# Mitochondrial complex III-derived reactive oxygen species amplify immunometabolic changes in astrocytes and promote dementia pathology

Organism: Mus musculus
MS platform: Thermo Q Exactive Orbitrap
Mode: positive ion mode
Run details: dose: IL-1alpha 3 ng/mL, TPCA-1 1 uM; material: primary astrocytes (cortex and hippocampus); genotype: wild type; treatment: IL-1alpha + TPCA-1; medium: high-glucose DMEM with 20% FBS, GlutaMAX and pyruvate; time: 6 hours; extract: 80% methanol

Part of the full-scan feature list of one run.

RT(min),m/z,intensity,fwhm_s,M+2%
7.14,220.117,6.6e6,16,1
7.16,124.087,6.2e5,89,-
7.16,118.082,5.1e5,9,-
7.18,242.099,2.0e6,18,-
7.20,120.081,4.5e5,12,-
7.22,315.165,7.0e5,10,-
7.24,86.096,1.1e7,6,-
7.24,83.060,3.6e6,13,-
7.26,277.100,8.4e5,42,15
7.28,132.096,9.8e5,7,-
7.28,326.192,5.8e5,12,-
7.28,104.070,5.0e5,10,-
7.30,133.105,9.1e6,13,1
7.30,198.087,6.8e6,11,1
7.30,248.149,2.2e6,15,-
7.30,416.259,1.1e6,11,13
7.30,345.186,9.5e5,13,15
7.30,132.106,8.4e5,12,-
7.30,438.242,5.2e5,11,-
7.32,86.096,1.3e7,11,-
7.32,132.107,9.6e5,15,-
7.32,114.091,8.6e5,65,-
7.32,134.106,5.8e5,15,-
7.35,132.097,8.2e5,13,-
7.35,132.108,4.4e5,13,-
7.41,162.076,1.5e6,14,-
7.45,171.076,5.1e5,13,-
7.49,205.055,6.6e5,11,15
7.70,205.097,1.1e7,15,-
7.70,188.070,4.8e6,15,1
7.70,98.071,9.2e5,54,-
7.72,83.060,3.4e6,20,-
7.72,204.134,1.2e6,16,-
7.74,150.058,2.8e7,13,5
7.74,165.051,1.3e7,73,-
7.74,133.032,3.9e6,14,5
7.74,151.061,1.6e6,13,5
7.74,104.053,1.0e6,13,4
7.76,232.048,1.1e6,15,17
7.76,254.030,5.8e5,18,15
